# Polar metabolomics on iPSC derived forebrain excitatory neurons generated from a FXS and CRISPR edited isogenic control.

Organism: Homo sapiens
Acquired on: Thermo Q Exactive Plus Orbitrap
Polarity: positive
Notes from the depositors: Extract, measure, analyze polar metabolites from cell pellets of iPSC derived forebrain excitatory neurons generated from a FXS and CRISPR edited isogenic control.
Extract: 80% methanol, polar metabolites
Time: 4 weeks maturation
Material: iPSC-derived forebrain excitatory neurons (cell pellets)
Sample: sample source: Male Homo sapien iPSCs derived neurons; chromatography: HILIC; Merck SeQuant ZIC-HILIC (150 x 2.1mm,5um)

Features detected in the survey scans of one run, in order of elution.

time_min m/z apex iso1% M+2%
10.86 221.017 2.8e4 - -
10.86 286.237 2.8e4 - -
10.86 238.144 2.6e4 - -
10.88 212.085 6.2e4 - -
10.88 212.108 4.4e4 - -
10.88 248.076 3.7e4 - -
10.88 220.097 3.2e4 - -
10.88 166.097 3.0e4 - -
10.88 232.169 2.8e4 - -
10.88 113.060 2.6e4 - -
10.88 242.175 2.5e4 - -
10.91 444.031 3.1e4 - -
10.91 181.097 2.8e4 - -
10.91 211.200 2.5e4 - -
10.91 112.112 2.5e4 - -
10.91 108.081 2.3e4 - -
10.91 267.173 2.1e4 - -
10.91 203.107 1.8e4 - -
10.93 307.083 1.3e5 - -
10.93 120.091 3.8e4 - -
10.93 81.070 2.2e4 - -
10.96 635.141 1.2e5 27 -
10.96 162.076 2.3e4 - -
10.96 657.122 2.1e4 - -
10.96 171.157 1.9e4 - -
10.98 669.078 7.5e4 43 53
10.98 235.080 2.6e4 - -
11.01 245.077 3.0e4 - -
11.01 192.102 2.7e4 - -
11.01 118.098 1.7e4 - -
11.03 354.857 3.5e4 - -
11.03 104.111 3.0e4 - -
11.06 118.082 7.2e4 - -
11.06 262.897 5.0e4 - -
11.06 263.087 4.8e4 - -
11.06 271.053 3.2e4 - -
11.06 132.077 2.6e4 - -
11.06 297.907 2.1e4 - -
11.06 151.035 2.0e4 - -
11.06 226.180 1.7e4 - -
11.08 249.072 9.8e4 - -
11.08 436.855 3.4e4 - -
11.08 196.133 2.1e4 - -
11.08 187.181 1.9e4 - -
11.10 100.112 3.7e5 - -
11.10 164.920 1.2e5 - -
11.10 262.888 1.0e5 - -
11.10 183.965 4.1e4 - -
11.10 133.097 2.3e4 - -
11.10 354.026 2.2e4 - -
11.10 256.928 2.1e4 - -
11.10 212.139 1.9e4 - -
11.10 140.021 1.6e4 - -
11.13 142.939 2.0e5 - -
11.13 278.910 6.9e4 - -
11.13 373.901 4.5e4 - -
11.13 283.165 3.8e4 - -
11.13 316.951 3.7e4 - -
11.13 120.056 2.7e4 - -
11.13 148.087 2.7e4 - -
11.15 357.924 3.7e4 - -
11.15 379.906 3.3e4 - -
11.15 218.975 2.9e4 - -
11.15 159.100 2.4e4 - -
11.15 123.081 2.3e4 - -
11.15 200.201 2.2e4 - -
11.15 275.925 2.1e4 - -
11.15 252.159 2.0e4 - -
11.18 118.091 7.9e4 - -
11.18 87.045 3.0e4 - -
11.18 120.966 2.0e4 - -
11.20 118.082 7.9e4 - -
11.20 74.095 6.6e4 - -
11.20 382.854 2.4e4 - -
11.20 278.248 2.0e4 - -
11.23 100.112 3.7e5 - -
11.23 484.976 4.7e4 - -
11.23 183.113 2.0e4 - -
11.23 122.060 1.9e4 - -
11.23 150.103 1.7e4 - -
11.25 238.180 3.1e4 - -
11.25 128.144 2.5e4 - -
11.25 257.149 2.5e4 - -
11.25 190.134 2.4e4 - -
11.25 118.069 2.3e4 - -
11.27 95.061 3.8e5 - -
11.27 164.128 1.8e5 - -
11.27 180.044 3.2e4 - -
11.30 114.092 4.4e5 - -
11.30 156.150 2.7e4 - -
11.30 250.093 2.5e4 - -
11.30 241.179 2.4e4 - -
11.30 456.840 2.3e4 - -
11.30 105.074 2.3e4 - -
11.30 285.181 2.1e4 - -
11.30 136.112 2.1e4 - -
11.32 240.925 3.5e4 - -
11.32 244.896 2.8e4 - -
11.32 242.175 2.5e4 - -
11.32 118.099 2.4e4 - -
11.32 138.103 2.3e4 - -
11.35 100.112 3.7e5 - -
11.35 452.843 5.7e4 - -
11.35 402.839 4.2e4 - -
11.35 240.170 2.0e4 - -
11.35 291.243 1.9e4 - -
11.37 70.066 2.6e5 - -
11.37 275.934 9.2e4 - -
11.37 236.957 5.7e4 - -
11.37 134.081 2.9e4 - -
11.37 167.081 2.6e4 - -
11.37 238.144 2.5e4 - -
11.37 159.076 1.9e4 - -
11.37 444.031 1.8e4 - -
11.40 118.082 6.7e4 - -
11.40 458.848 6.6e4 - -
11.40 185.990 2.5e4 - -
11.40 165.068 2.4e4 - -
11.40 112.112 2.4e4 - -
11.40 398.264 2.4e4 - -
11.40 223.119 2.3e4 - -
11.40 168.077 2.2e4 - -
11.40 176.923 2.0e4 - -
11.40 314.269 1.9e4 - -
11.40 209.165 1.9e4 - -
11.42 439.882 2.9e4 - -
11.42 220.097 2.5e4 - -
11.42 98.985 2.3e4 - -
11.45 379.916 8.8e4 - -
11.45 354.036 4.4e4 - -
11.47 180.138 2.2e4 - -
11.47 500.816 2.1e4 - -
11.47 228.123 2.0e4 - -
11.49 436.866 5.5e4 - -
11.49 85.051 2.9e4 - -
11.49 167.013 2.6e4 - -
11.49 106.053 2.5e4 - -
11.49 155.107 2.3e4 - -
11.49 195.113 2.0e4 - -
11.49 132.056 1.9e4 - -
11.52 189.160 9.0e4 - -
11.52 316.961 5.6e4 - -
11.52 74.100 4.4e4 - -
11.52 124.938 3.5e4 - -
11.52 285.200 2.4e4 - -
11.52 203.107 2.3e4 - -
11.52 373.322 2.1e4 - -
11.52 496.832 1.9e4 - -
11.54 382.865 8.1e4 - -
11.54 137.107 2.4e4 - -
11.54 350.895 2.0e4 - -
11.54 198.124 1.8e4 - -
11.57 202.108 2.9e4 - -
11.57 93.045 2.8e4 - -
11.57 168.077 2.2e4 - -
11.59 354.866 6.9e4 - -
11.59 376.848 5.0e4 - -
11.59 236.995 3.3e4 - -
11.59 143.118 2.9e4 - -
11.59 278.881 2.7e4 - -
11.59 360.871 2.1e4 - -
11.59 167.081 2.0e4 - -
11.62 262.907 2.5e5 - -
11.62 474.826 5.9e4 - -
11.62 74.091 4.0e4 - -
11.62 277.967 3.3e4 - -
11.62 118.074 3.1e4 - -
11.62 106.053 2.9e4 - -
11.62 235.080 2.5e4 - -
11.62 150.128 2.4e4 - -
11.62 228.170 2.2e4 - -
11.62 123.081 2.1e4 - -
11.62 183.168 2.1e4 - -
11.62 192.102 2.0e4 - -
11.64 395.893 3.9e4 - -
11.64 480.830 3.7e4 - -
11.64 118.069 2.3e4 - -
11.64 200.201 1.8e4 - -
11.66 95.061 4.0e5 - -
11.66 183.975 5.0e4 - -
11.66 221.186 4.9e4 - -
11.66 496.807 3.8e4 - -
11.66 237.955 3.3e4 - -
11.66 276.975 2.8e4 - -
11.66 215.175 2.1e4 - -
11.66 113.035 1.9e4 - -
11.69 133.097 1.2e5 - -
11.69 149.071 2.5e4 - -
11.69 324.217 2.4e4 - -
11.69 326.280 2.4e4 - -
11.69 185.077 2.4e4 - -
11.69 259.169 1.9e4 - -
11.69 278.248 1.9e4 - -
11.69 194.154 1.8e4 - -
11.71 140.021 2.5e4 - -
11.71 242.175 2.3e4 - -
11.71 261.121 2.2e4 - -
11.71 108.081 2.0e4 - -
11.71 170.129 1.8e4 - -
11.71 194.122 1.6e4 - -
11.74 118.082 7.0e4 - -
11.74 256.890 2.9e4 - -
11.74 145.170 2.5e4 - -
11.74 126.103 2.3e4 - -
11.74 238.952 2.3e4 - -
11.74 112.059 1.9e4 - -
11.74 196.169 1.6e4 - -
11.76 212.085 6.0e4 - -
11.76 118.099 2.3e4 - -
11.78 401.897 2.6e4 - -
11.78 195.968 1.8e4 - -
11.78 234.149 1.8e4 - -
11.81 72.081 4.4e5 - -
11.81 281.939 5.8e4 - -
11.81 369.249 3.8e4 - -
11.81 187.144 1.9e4 - -
11.83 218.984 2.2e5 - -
11.83 71.069 2.9e4 - -
11.83 134.081 2.8e4 - -
11.83 106.052 2.8e4 - -
11.83 415.867 2.1e4 - -
11.86 100.112 3.8e5 - -
11.86 118.091 8.2e4 - -
11.86 204.007 3.7e4 - -
11.86 185.128 3.6e4 - -
11.86 131.082 2.7e4 - -
11.86 190.134 2.3e4 - -
11.86 186.149 2.2e4 - -
11.86 107.049 2.1e4 - -
11.86 129.070 1.9e4 - -
11.86 220.170 1.6e4 - -
11.88 197.129 2.4e4 - -
11.88 159.076 2.0e4 - -
11.88 144.927 2.0e4 - -
11.91 95.061 3.9e5 - -
11.91 357.249 2.9e4 - -
11.91 117.139 2.2e4 - -
11.91 179.118 2.0e4 - -
11.91 74.117 1.9e4 - -
11.91 236.073 1.7e4 - -
11.91 236.128 1.7e4 - -
11.93 297.916 9.1e4 - -
11.93 300.891 8.6e4 - -
11.93 322.873 4.2e4 - -
11.93 176.924 2.9e4 - -
11.93 232.170 2.6e4 - -
11.93 177.127 2.3e4 - -
11.95 106.053 3.3e4 - -
11.95 299.949 3.3e4 - -
11.95 118.093 3.2e4 - -
11.95 143.048 2.6e4 - -
11.95 170.093 1.8e4 - -
11.98 81.070 2.7e4 - -
11.98 175.144 1.9e4 - -
11.98 182.118 1.9e4 - -
12.00 96.081 2.6e5 - -
12.00 198.124 2.7e4 - -
12.00 167.107 2.6e4 - -
12.00 120.056 2.5e4 - -
12.00 200.201 2.4e4 - -
12.00 115.055 1.9e4 - -
12.03 70.066 2.5e5 - -
12.03 196.170 2.3e4 - -
12.05 146.980 2.4e5 - -
12.05 405.009 6.5e4 - -
12.05 603.023 3.9e4 - -
12.05 105.074 2.5e4 - -
12.05 167.090 1.8e4 - -
12.05 89.108 1.8e4 - -
12.07 183.168 2.7e4 - -
12.07 260.011 2.2e4 - -
12.07 267.173 1.9e4 - -
12.07 174.112 1.9e4 - -
12.10 322.965 3.0e4 - -
12.10 598.068 2.9e4 - -
12.10 162.076 2.6e4 - -
12.10 172.146 2.1e4 - -
12.10 118.069 2.0e4 - -
12.10 110.097 1.8e4 - -
12.12 241.179 2.3e4 - -
12.12 171.157 2.0e4 - -
12.12 142.052 1.7e4 - -
12.15 95.061 3.9e5 - -
12.15 332.884 3.5e4 - -
12.15 340.884 2.4e4 - -
12.15 360.871 2.0e4 - -
12.17 160.116 2.4e4 - -
12.17 195.138 2.0e4 - -
12.20 118.082 6.7e4 - -
12.20 118.074 2.4e4 - -
12.24 170.129 2.0e4 - -
12.24 107.049 1.9e4 - -
12.24 242.907 1.8e4 - -
12.27 167.013 3.2e4 - -
12.27 105.070 3.0e4 - -
12.27 398.265 2.4e4 - -
12.27 140.997 2.2e4 - -
12.27 242.175 2.2e4 - -
12.27 75.103 2.2e4 - -
12.27 108.081 2.1e4 - -
12.27 275.175 2.1e4 - -
12.27 216.123 1.8e4 - -
12.29 95.061 3.9e5 - -
12.29 205.004 3.8e4 - -
12.29 358.233 2.9e4 - -
12.29 167.082 2.5e4 - -
12.32 134.081 2.6e4 - -
12.32 285.200 2.1e4 - -
12.32 159.076 1.9e4 - -
12.32 119.049 1.9e4 - -
12.32 173.128 1.9e4 - -
12.34 192.102 2.5e4 - -
12.34 252.159 2.1e4 - -
12.34 382.853 2.1e4 - -
12.34 226.180 2.0e4 - -
12.34 150.128 1.9e4 - -
12.37 100.112 3.9e5 - -
12.37 140.021 2.2e4 - -
12.37 325.903 1.9e4 - -
12.37 199.108 1.8e4 - -
12.37 118.099 1.7e4 - -
12.39 195.968 2.1e4 - -
12.41 121.076 3.4e4 - -
12.41 261.121 2.9e4 - -
12.41 325.160 2.2e4 - -
12.41 238.144 2.1e4 - -
12.41 153.091 2.1e4 - -
12.41 244.896 1.8e4 - -
12.44 159.100 2.8e4 - -
12.44 144.928 2.1e4 - -
12.44 235.180 2.0e4 - -
12.46 181.097 2.6e4 - -
12.46 276.974 2.5e4 - -
12.46 160.133 2.4e4 - -
12.46 228.123 2.3e4 - -
12.46 153.066 2.2e4 - -
12.46 116.002 2.1e4 - -
12.46 219.983 1.8e4 - -
12.49 137.071 3.4e5 - -
12.49 238.898 2.7e4 - -
12.49 167.107 2.5e4 - -
12.51 70.066 2.5e5 - -
12.51 326.280 2.5e4 - -
12.51 75.103 2.5e4 - -
12.51 180.138 2.4e4 - -
12.51 197.008 2.3e4 - -
12.51 242.999 2.2e4 - -
12.51 238.952 1.9e4 - -
12.53 81.070 2.5e4 - -
12.53 85.051 2.5e4 - -
12.53 158.137 1.8e4 - -
12.56 95.061 3.9e5 - -
12.56 115.123 2.4e5 - -
12.56 160.076 6.9e4 - -
12.56 221.017 3.6e4 - -
12.56 184.133 2.3e4 - -
12.56 182.118 1.8e4 - -
12.58 113.060 2.8e4 - -
12.58 107.049 2.7e4 - -
12.58 106.052 2.3e4 - -
12.58 168.113 1.8e4 - -
12.61 118.083 6.1e4 - -
12.61 198.079 3.0e4 - -
12.61 365.105 2.8e4 - -
12.61 183.169 2.1e4 - -
12.63 289.053 4.2e4 - -
12.63 123.092 2.8e4 - -
12.63 311.035 2.6e4 - -
12.63 118.074 2.5e4 - -
12.63 118.099 2.4e4 - -
12.66 212.084 7.4e4 - -
12.66 232.169 3.2e4 - -
12.66 265.139 2.8e4 - -
12.66 227.102 2.8e4 - -
12.66 134.081 2.6e4 - -
12.66 373.322 2.5e4 - -
12.68 86.097 3.6e5 - -
12.68 148.116 1.8e5 - -
12.68 118.082 7.0e4 - -
12.68 486.000 3.2e4 - -
12.68 164.107 2.8e4 - -
12.68 128.144 2.4e4 - -
12.68 212.109 2.4e4 - -
12.68 126.103 2.3e4 - -
12.68 112.089 1.8e4 - -
12.70 286.056 6.9e4 - -
12.70 212.055 4.0e4 - -
12.70 212.081 2.2e4 - -
12.70 104.037 2.1e4 - -
12.70 402.995 1.9e4 - -
12.73 367.134 3.1e5 15 -
12.73 304.066 2.1e5 15 -
12.73 191.103 1.2e5 - -
12.73 358.200 1.0e5 - -
12.73 169.095 9.0e4 - -
12.73 555.147 6.0e4 - -
12.73 258.061 5.3e4 - -
12.73 464.018 4.9e4 - -
12.73 194.045 4.8e4 - -
12.73 714.725 4.6e4 - -
